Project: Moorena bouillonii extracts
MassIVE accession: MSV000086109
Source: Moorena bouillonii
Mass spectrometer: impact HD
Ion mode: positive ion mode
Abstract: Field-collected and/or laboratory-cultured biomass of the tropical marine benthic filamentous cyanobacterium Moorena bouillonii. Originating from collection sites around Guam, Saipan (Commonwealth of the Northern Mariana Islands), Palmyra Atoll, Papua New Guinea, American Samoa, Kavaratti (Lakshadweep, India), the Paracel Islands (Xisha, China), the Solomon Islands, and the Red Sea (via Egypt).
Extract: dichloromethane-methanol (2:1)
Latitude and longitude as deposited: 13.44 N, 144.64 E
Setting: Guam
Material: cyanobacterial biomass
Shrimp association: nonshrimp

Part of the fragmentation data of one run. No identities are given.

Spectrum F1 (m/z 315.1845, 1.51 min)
'187.092','100'
'171.060','15'
'213.110','13'
'188.096','13'
'199.093','12'
'315.183','11'
'147.057','10'
'145.041','9'
'227.126','7'
'157.042','6'
'131.060','6'
'172.063','5'
'209.115','4'
'129.045','4'
'173.075','4'
'269.176','4'
'133.075','3'
'251.165','2'
'181.080','2'
'200.094','2'
'227.163','2'
'117.041','2'

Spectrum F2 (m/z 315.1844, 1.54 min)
'187.092','100'
'213.111','17'
'199.094','16'
'188.096','13'
'171.058','13'
'315.185','11'
'145.040','8'
'209.114','8'
'147.056','6'
'157.043','6'
'269.178','6'
'227.125','6'
'131.060','5'
'171.096','5'
'214.114','5'
'173.073','4'
'197.114','4'
'147.096','4'
'143.061','4'
'159.095','3'
'105.041','3'
'182.091','3'

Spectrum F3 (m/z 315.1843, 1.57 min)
'187.092','100'
'213.109','17'
'199.093','17'
'315.184','14'
'171.059','12'
'188.094','12'
'145.041','9'
'227.124','8'
'147.058','7'
'131.061','7'
'157.041','6'
'209.116','6'
'269.175','4'
'173.075','4'
'129.045','4'
'209.079','3'
'197.111','3'
'143.061','2'
'167.064','2'
'226.119','2'
'159.093','2'

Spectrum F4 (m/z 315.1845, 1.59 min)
'187.092','100'
'213.109','17'
'199.093','16'
'171.060','15'
'188.095','9'
'147.058','9'
'145.040','8'
'131.060','7'
'315.186','7'
'157.043','6'
'227.125','5'
'209.115','5'
'214.114','4'
'129.043','4'
'200.095','4'
'173.076','4'
'269.176','3'
'159.092','3'
'181.081','3'
'211.091','3'
'167.064','3'
'251.163','3'

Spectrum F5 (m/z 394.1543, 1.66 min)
'312.072','100'
'394.156','51'
'149.000','43'
'229.988','37'
'313.074','19'
'343.171','9'
'117.042','8'
'212.959','8'
'217.087','7'
'314.070','7'
'325.157','6'
'147.022','6'
'230.993','6'
'131.023','6'
'307.147','5'
'261.082','5'
'245.079','5'
'392.229','5'
'219.098','5'

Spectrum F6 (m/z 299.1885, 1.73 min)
'145.078','100'
'299.189','43'
'169.080','12'
'197.113','11'
'146.080','9'
'131.060','7'
'284.165','6'
'171.096','5'
'117.043','4'
'147.092','4'
'183.096','4'
'155.062','3'
'105.042','3'
'159.093','3'
'198.118','3'
'130.054','3'
'185.113','3'
'133.079','2'
'282.266','2'
'253.179','2'
'121.075','2'
'119.059','2'

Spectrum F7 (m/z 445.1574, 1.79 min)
'445.156','100'
'360.169','10'
'443.245','9'
'442.253','9'
'244.097','8'
'267.047','7'
'169.079','7'
'311.174','6'
'413.124','6'
'233.076','6'
'362.194','5'

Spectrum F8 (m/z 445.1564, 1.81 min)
'445.156','100'
'362.177','12'
'355.124','9'
'315.092','9'
'443.228','9'
'360.166','8'
'363.189','8'
'261.078','8'
'244.099','7'
'415.109','7'
'117.042','7'
'121.042','7'
'115.024','6'
'303.092','6'
'364.192','6'
'222.132','6'

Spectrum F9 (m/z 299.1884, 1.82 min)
'145.077','100'
'299.188','26'
'197.113','14'
'146.082','11'
'143.062','8'
'159.096','7'
'169.081','6'
'147.094','6'
'284.163','6'
'157.079','6'
'105.041','6'
'130.052','5'
'95.058','5'
'131.060','4'
'129.042','4'
'211.132','4'
'238.153','4'
'91.025','4'
'282.267','4'
'171.099','4'
'183.097','3'
'135.091','3'

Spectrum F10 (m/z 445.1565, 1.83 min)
'445.157','100'
'244.095','12'
'315.088','12'
'360.168','11'
'362.175','7'
'281.063','7'
'364.197','7'
'442.244','6'
'117.040','5'
'155.060','4'

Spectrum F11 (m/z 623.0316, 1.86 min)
'623.032','100'
'540.004','92'
'477.986','37'
'558.015','31'
'393.964','21'
'475.990','21'
'455.983','19'
'413.970','14'
'415.967','13'
'331.944','12'
'541.006','11'
'351.951','9'
'289.931','7'
'457.979','6'
'353.946','5'
'269.924','5'
'290.916','4'
'287.935','4'
'478.982','4'
'333.939','4'
'125.965','4'
'395.960','4'

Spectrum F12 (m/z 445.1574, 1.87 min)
'445.156','100'
'315.088','14'
'364.198','10'
'355.115','9'
'281.066','7'
'360.169','7'
'442.243','6'
'443.237','6'
'244.095','6'

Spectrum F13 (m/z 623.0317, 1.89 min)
'623.032','100'
'540.004','90'
'477.985','37'
'558.016','30'
'393.963','21'
'475.990','20'
'455.983','19'
'413.970','15'
'415.966','13'
'331.944','11'
'541.007','10'
'351.951','8'
'289.931','7'
'457.979','6'
'269.924','5'
'353.947','4'
'290.916','4'
'291.926','4'
'478.985','4'
'395.959','4'
'373.956','4'
'329.948','4'

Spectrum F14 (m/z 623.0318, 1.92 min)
'623.031','100'
'540.004','92'
'477.985','38'
'558.015','31'
'475.990','21'
'393.964','20'
'455.983','19'
'415.967','14'
'413.970','13'
'331.944','11'
'541.006','10'
'351.951','8'
'289.931','7'
'457.979','6'
'395.960','5'
'269.923','4'
'353.946','4'
'373.957','4'
'329.948','4'
'291.927','4'
'478.982','4'
'125.965','4'

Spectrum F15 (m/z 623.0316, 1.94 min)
'623.031','100'
'540.004','88'
'477.985','37'
'558.015','29'
'393.963','21'
'475.990','21'
'455.983','19'
'415.966','13'
'413.971','13'
'541.005','10'
'331.943','10'
'351.950','8'
'289.931','7'
'457.978','6'
'290.914','5'
'287.936','4'
'269.923','4'
'353.947','4'
'291.927','4'
'395.959','4'
'333.939','4'
'125.965','4'

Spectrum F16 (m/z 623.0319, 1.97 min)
'623.031','100'
'540.004','86'
'477.985','33'
'558.016','29'
'475.989','19'
'393.963','19'
'455.983','18'
'413.970','12'
'415.966','11'
'331.943','10'
'541.006','9'
'351.951','7'
'289.931','6'
'457.979','6'
'269.922','5'
'353.947','4'
'478.986','4'
'395.960','4'

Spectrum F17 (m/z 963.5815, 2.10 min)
'321.207','100'
'324.214','20'
'322.211','20'
'531.351','19'
'208.115','10'
'142.064','8'
'86.066','7'
'515.306','7'
'644.439','7'
'418.264','5'
'323.212','5'
'211.125','4'
'532.349','4'
'644.002','4'
'645.438','4'

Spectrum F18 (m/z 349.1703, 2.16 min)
'105.042','100'
'133.075','11'
'106.044','10'
'161.076','8'
'103.025','8'
'79.022','8'
'211.092','7'
'193.015','6'
'131.061','6'
'143.061','6'
'91.024','6'
'349.170','5'
'159.093','4'
'107.019','4'
'167.062','4'

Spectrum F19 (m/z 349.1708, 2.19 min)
'105.041','100'
'133.077','12'
'193.014','10'
'185.076','10'
'106.046','8'
'161.072','6'
'91.024','6'
'183.095','5'
'157.075','5'
'107.022','5'
'167.064','5'
'151.099','4'
'349.172','4'
'103.026','4'
'129.043','4'
'143.060','4'
'211.094','3'
'107.054','3'
'159.056','3'
'155.061','3'
'115.027','3'
'233.070','3'

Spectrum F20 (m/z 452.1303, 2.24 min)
'135.055','100'
'167.972','60'
'107.020','18'
'224.002','17'
'452.127','17'
'136.059','16'
'434.118','9'
'267.128','9'
'179.974','7'
'169.968','7'
'205.991','6'
'268.131','6'
'449.262','5'
'191.974','5'
'450.277','4'
'207.001','4'
'168.967','3'
'450.321','3'
'237.081','3'
'449.189','3'
'173.008','3'

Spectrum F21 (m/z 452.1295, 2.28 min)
'135.055','100'
'167.972','51'
'452.130','16'
'267.123','13'
'224.001','10'
'107.021','9'
'95.019','7'
'130.976','6'
'434.113','6'
'168.972','6'
'205.991','5'
'206.994','5'
'253.113','5'
'136.061','4'
'449.289','4'

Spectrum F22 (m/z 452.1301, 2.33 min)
'135.055','100'
'167.973','54'
'449.283','19'
'224.001','19'
'136.058','14'
'107.021','13'
'452.133','13'
'267.121','13'
'434.116','11'
'79.021','7'
'205.988','6'
'229.079','5'
'318.051','5'
'191.974','5'
'450.276','5'
'225.006','5'

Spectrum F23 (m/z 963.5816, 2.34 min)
'335.224','100'
'222.132','59'
'321.207','22'
'336.228','19'
'223.135','11'
'208.116','8'
'324.217','7'
'437.312','6'
'545.364','5'
'322.210','5'
'194.134','2'
'658.452','2'
'644.434','2'

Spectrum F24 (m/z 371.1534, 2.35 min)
'371.155','100'
'266.076','26'
'343.217','25'
'160.999','23'
'100.942','19'
'355.948','14'
'251.047','14'
'109.074','12'
'309.953','11'
'247.915','10'
'121.074','10'
'69.035','8'
'341.204','8'

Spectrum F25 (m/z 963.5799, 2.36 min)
'335.223','100'
'222.133','58'
'321.207','28'
'336.228','17'
'208.114','17'
'223.136','11'
'324.218','9'
'322.210','6'
'545.365','4'
'437.307','3'
'337.228','3'
'438.309','2'

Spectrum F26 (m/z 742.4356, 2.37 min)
'324.217','100'
'211.126','38'
'437.304','35'
'126.030','23'
'325.221','16'
'423.287','16'
'438.310','10'
'98.030','9'
'196.115','9'
'371.146','9'
'142.063','8'
'413.256','7'
'375.247','6'
'373.234','6'
'195.132','5'
'310.200','5'
'255.152','5'

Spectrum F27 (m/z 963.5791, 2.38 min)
'335.223','100'
'321.206','76'
'222.132','65'
'208.115','49'
'336.227','25'
'322.210','18'
'324.220','9'
'223.136','8'
'531.350','7'
'437.309','7'
'209.119','6'
'545.367','5'
'180.118','4'
'211.126','3'
'337.231','3'
'644.442','3'
'325.218','3'
'194.135','2'
'323.212','2'
'546.369','2'

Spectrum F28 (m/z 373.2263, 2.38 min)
'373.226','100'
'371.151','25'
'371.206','11'
'343.214','11'
'160.999','8'
'344.214','7'
'266.080','6'
'269.928','6'
'235.057','6'
'148.988','5'
'267.084','5'
'117.041','5'
'341.194','5'
'163.127','5'
'129.043','5'
'97.035','4'
'130.979','4'

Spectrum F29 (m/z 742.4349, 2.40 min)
'324.218','100'
'211.127','48'
'437.308','38'
'126.029','23'
'325.220','14'
'212.131','12'
'310.200','10'
'423.293','10'
'438.310','9'
'196.118','8'
'195.132','7'
'739.332','6'
'413.248','5'
'353.107','5'
'622.031','5'
'501.254','5'

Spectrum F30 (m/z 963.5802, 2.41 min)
'321.207','100'
'208.115','59'
'335.223','36'
'222.132','22'
'322.210','19'
'209.118','9'
'531.351','8'
'336.226','7'
'324.218','7'
'437.306','5'
'180.118','5'
'644.438','4'
'323.213','3'
'223.137','3'
'532.358','2'

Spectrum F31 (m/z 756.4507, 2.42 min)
'324.217','100'
'437.307','58'
'211.128','38'
'325.221','26'
'628.408','18'
'126.029','16'
'438.308','15'
'196.114','12'
'274.130','8'
'142.062','7'
'98.029','6'
'212.130','6'
'629.409','6'
'326.223','5'
'501.256','4'
'439.316','4'
'86.064','3'
'195.130','3'
'630.405','2'
'502.256','2'
'192.084','2'

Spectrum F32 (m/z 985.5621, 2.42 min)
'985.562','100'
'501.763','1'
'501.259','1'

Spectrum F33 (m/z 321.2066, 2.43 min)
'208.114','100'
'180.117','74'
'95.055','20'
'209.119','16'
'91.023','13'
'149.110','12'
'105.042','11'
'171.097','11'
'123.054','10'
'81.037','9'
'119.059','8'
'181.121','8'
'151.089','7'
'107.020','7'
'164.087','6'
'131.058','6'
'152.031','5'

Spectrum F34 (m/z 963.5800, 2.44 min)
'321.207','100'
'208.115','60'
'322.210','20'
'335.223','13'
'531.351','8'
'209.118','8'
'222.132','7'
'324.218','7'
'437.307','5'
'180.117','4'
'336.226','3'
'644.439','3'
'532.356','3'
'323.212','2'

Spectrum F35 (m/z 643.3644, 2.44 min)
'142.062','100'
'324.218','62'
'114.064','57'
'208.115','48'
'321.206','30'
'211.127','28'
'255.156','19'
'220.080','19'
'515.318','19'
'196.113','16'
'325.220','15'
'192.082','12'
'402.233','9'
'143.063','7'
'274.131','6'
'180.116','6'
'322.208','6'
'195.131','6'
'516.324','6'
'209.121','6'
'115.068','5'
'154.135','4'

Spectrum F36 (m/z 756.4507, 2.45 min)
'324.218','100'
'437.306','61'
'211.126','35'
'126.030','18'
'325.220','18'
'438.308','15'
'628.409','14'
'142.061','8'
'196.114','7'
'195.131','6'
'274.131','5'
'86.065','5'
'98.030','4'
'629.414','4'
'212.127','4'
'501.261','3'
'501.763','3'
'239.122','3'
'439.313','2'
'326.220','2'
'227.159','2'

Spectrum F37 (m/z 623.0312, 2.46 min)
'623.032','100'
'540.004','93'
'477.985','39'
'558.015','30'
'393.964','22'
'475.989','21'
'455.983','19'
'413.970','15'
'415.967','13'
'331.944','12'
'541.007','10'
'351.952','8'
'289.931','8'
'457.978','5'
'269.923','4'
'290.915','4'
'329.947','4'
'287.935','4'
'559.018','4'
'478.981','4'
'291.927','4'
'353.947','4'

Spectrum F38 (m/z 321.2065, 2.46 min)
'208.116','100'
'180.117','51'
'105.042','13'
'149.110','11'
'255.194','10'
'319.158','5'
'229.179','5'

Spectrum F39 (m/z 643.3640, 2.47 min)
'142.062','100'
'324.217','58'
'114.064','51'
'208.115','40'
'321.206','29'
'211.127','26'
'515.321','20'
'255.154','17'
'220.080','13'
'192.082','12'
'402.231','10'
'196.115','9'
'209.117','9'
'195.128','8'
'325.219','8'
'516.325','7'
'143.065','7'
'322.209','6'
'274.135','5'
'305.174','5'
'154.136','5'
'86.066','4'

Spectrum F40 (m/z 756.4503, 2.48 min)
'324.219','100'
'437.307','59'
'211.127','37'
'325.222','23'
'438.309','21'
'126.029','20'
'628.408','13'
'196.115','11'
'274.131','9'
'142.063','7'
'629.410','7'
'212.131','6'
'98.030','6'
'501.254','5'
'195.131','4'
'502.260','4'
'193.112','4'
'501.757','3'
'86.065','3'
'280.224','2'
'239.118','2'
'305.179','2'

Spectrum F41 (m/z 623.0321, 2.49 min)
'623.031','100'
'540.004','94'
'477.985','35'
'558.015','29'
'393.963','22'
'475.990','22'
'455.983','19'
'413.971','13'
'415.967','12'
'331.944','12'
'541.007','9'
'351.951','9'
'289.931','7'
'457.979','6'
'395.959','5'
'290.917','5'
'269.924','4'
'353.947','4'
'329.948','4'
'291.927','4'
'373.956','4'
'478.983','4'

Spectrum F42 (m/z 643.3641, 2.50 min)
'142.062','100'
'324.219','53'
'114.064','52'
'208.115','42'
'321.208','33'
'211.126','19'
'325.219','18'
'192.082','17'
'515.323','15'
'143.065','14'
'255.158','14'
'220.078','13'
'402.233','13'
'196.114','11'
'195.128','7'
'274.133','7'
'322.210','7'
'180.119','6'
'289.140','5'
'209.117','5'
'305.174','5'
'154.135','4'

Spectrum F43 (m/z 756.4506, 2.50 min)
'324.218','100'
'437.306','67'
'211.127','38'
'438.310','24'
'126.028','19'
'325.220','14'
'628.412','9'
'196.113','9'
'195.130','8'
'142.062','8'
'274.131','7'
'212.132','7'
'629.404','6'
'98.030','5'
'501.255','3'
'421.226','3'
'86.066','3'
'355.262','3'
'439.308','3'
'326.225','3'
'239.122','2'
'753.395','2'

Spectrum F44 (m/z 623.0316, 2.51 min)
'623.031','100'
'540.004','93'
'477.985','34'
'558.015','32'
'475.990','21'
'393.963','20'
'455.983','19'
'413.970','14'
'415.965','12'
'331.943','11'
'541.007','11'
'351.950','8'
'457.978','7'
'289.931','6'
'269.923','6'
'333.940','4'
'291.926','4'
'395.960','4'
'125.966','4'
'353.948','4'

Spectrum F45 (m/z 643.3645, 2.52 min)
'142.062','100'
'324.217','64'
'114.064','55'
'208.115','44'
'211.126','28'
'321.207','27'
'255.156','22'
'220.080','22'
'515.318','17'
'325.220','15'
'196.114','15'
'402.231','11'
'143.065','11'
'192.084','10'
'322.210','9'
'222.132','9'
'195.130','8'
'256.160','7'
'209.118','6'
'154.136','6'
'115.066','5'
'274.129','5'

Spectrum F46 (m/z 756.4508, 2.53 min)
'324.217','100'
'437.305','58'
'211.126','53'
'325.222','27'
'438.311','25'
'126.029','18'
'628.406','16'
'196.114','13'
'212.129','8'
'142.064','8'
'86.065','7'
'326.225','5'
'98.031','5'
'421.227','4'
'193.115','4'
'629.417','4'
'501.762','4'
'305.176','3'
'501.271','3'
'255.154','3'
'439.314','3'
'274.127','3'

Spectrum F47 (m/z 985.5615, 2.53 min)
'985.562','100'
'501.261','2'
'222.130','2'
'335.222','1'
'502.267','1'

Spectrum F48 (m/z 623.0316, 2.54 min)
'623.031','100'
'540.004','87'
'477.985','34'
'558.015','30'
'475.989','21'
'393.964','20'
'455.983','17'
'413.970','12'
'415.966','11'
'331.944','11'
'541.006','10'
'351.951','9'
'289.931','6'
'457.978','6'
'290.915','4'
'353.946','4'
'373.956','4'
'291.926','4'
'559.018','4'
'287.935','4'

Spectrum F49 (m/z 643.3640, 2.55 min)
'142.062','100'
'324.217','56'
'114.064','45'
'208.115','43'
'321.207','33'
'211.127','23'
'515.321','20'
'196.114','16'
'255.156','14'
'192.081','12'
'220.078','11'
'322.209','10'
'222.134','9'
'402.233','9'
'195.127','7'
'325.221','6'
'209.116','6'
'274.128','5'
'164.084','5'
'124.061','5'
'403.231','5'
'154.138','5'

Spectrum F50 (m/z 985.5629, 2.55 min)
'985.561','100'
'501.257','3'
'222.132','2'
'501.759','2'

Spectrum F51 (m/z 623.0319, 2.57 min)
'623.031','100'
'540.004','90'
'477.985','33'
'558.014','30'
'475.989','21'
'393.964','20'
'455.983','17'
'413.970','13'
'415.967','13'
'541.005','11'
'331.943','10'
'351.950','8'
'289.931','6'
'457.979','5'
'353.946','4'
'373.956','4'
'269.923','4'
'395.958','4'
'333.939','4'
'478.985','4'
'290.916','4'

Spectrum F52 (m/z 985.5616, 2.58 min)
'985.561','100'
'222.133','9'
'335.218','6'

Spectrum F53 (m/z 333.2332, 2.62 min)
'255.196','100'
'157.079','98'
'179.123','23'
'171.095','19'
'199.129','18'
'256.199','17'
'147.094','16'
'333.236','14'
'133.077','13'
'159.094','11'
'215.067','11'
'301.203','10'
'173.109','9'
'250.106','9'
'105.041','8'
'213.144','8'
'119.059','8'
'123.089','8'
'117.044','8'
'158.082','8'
'131.062','7'
'233.080','7'

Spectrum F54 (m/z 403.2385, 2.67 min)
'403.237','100'
'373.229','19'
'115.933','8'
'400.274','8'
'133.943','6'
'83.053','6'
'151.091','5'
'157.081','5'
'178.942','5'

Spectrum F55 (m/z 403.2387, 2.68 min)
'403.239','100'
'373.229','9'
'115.932','9'
'133.945','7'
'400.274','6'
'105.040','6'
'401.224','6'
'401.280','5'
'164.963','5'
'281.083','4'
'374.230','4'
'117.041','4'
'130.976','4'
'362.906','4'
'327.124','4'

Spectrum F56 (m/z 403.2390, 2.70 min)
'403.237','100'
'373.228','14'
'115.933','5'
'371.207','4'
'374.228','4'
'401.149','3'
'164.960','3'
'401.271','2'
'105.040','2'
'372.221','2'
'179.044','2'
'117.042','2'
'135.058','2'
'181.084','2'
'238.054','2'

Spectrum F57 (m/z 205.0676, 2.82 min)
'148.999','100'
'166.956','11'
'121.002','11'
'148.947','7'
'180.938','5'

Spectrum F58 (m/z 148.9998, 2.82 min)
'148.999','100'
'121.002','67'
'65.004','44'
'93.003','15'
'122.017','7'
'111.016','6'
'98.006','6'
'66.006','5'

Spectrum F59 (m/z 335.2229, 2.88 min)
'222.131','100'
'109.072','18'
'194.136','17'
'95.055','15'
'223.137','9'
'227.047','6'
'91.024','5'
'195.137','5'
'67.020','4'
'256.247','4'
'81.037','3'
'107.058','3'
'107.020','3'
'121.037','3'
'224.137','3'

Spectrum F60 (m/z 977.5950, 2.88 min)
'335.223','100'
'222.132','52'
'336.226','22'
'223.136','7'
'545.367','6'
'324.217','5'
'437.307','4'
'337.228','2'
'194.135','2'
'546.370','2'

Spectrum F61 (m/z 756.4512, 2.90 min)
'324.218','100'
'437.307','65'
'211.126','42'
'325.221','20'
'438.309','18'
'126.029','18'
'628.407','13'
'196.115','12'
'142.062','8'
'274.130','7'
'629.410','6'
'212.130','5'
'195.131','4'
'98.030','4'
'86.065','4'
'439.313','3'
'326.225','3'
'193.114','2'

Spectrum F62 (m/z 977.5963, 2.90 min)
'335.223','100'
'222.132','53'
'336.226','21'
'223.135','7'
'545.368','6'
'324.218','5'
'437.308','5'
'337.229','3'
'194.135','2'
'658.454','2'
'546.371','2'

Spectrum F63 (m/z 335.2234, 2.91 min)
'222.132','100'
'194.134','30'
'95.055','21'
'109.073','17'
'223.135','9'
'67.021','3'
'81.038','2'
'195.136','2'
'335.223','2'
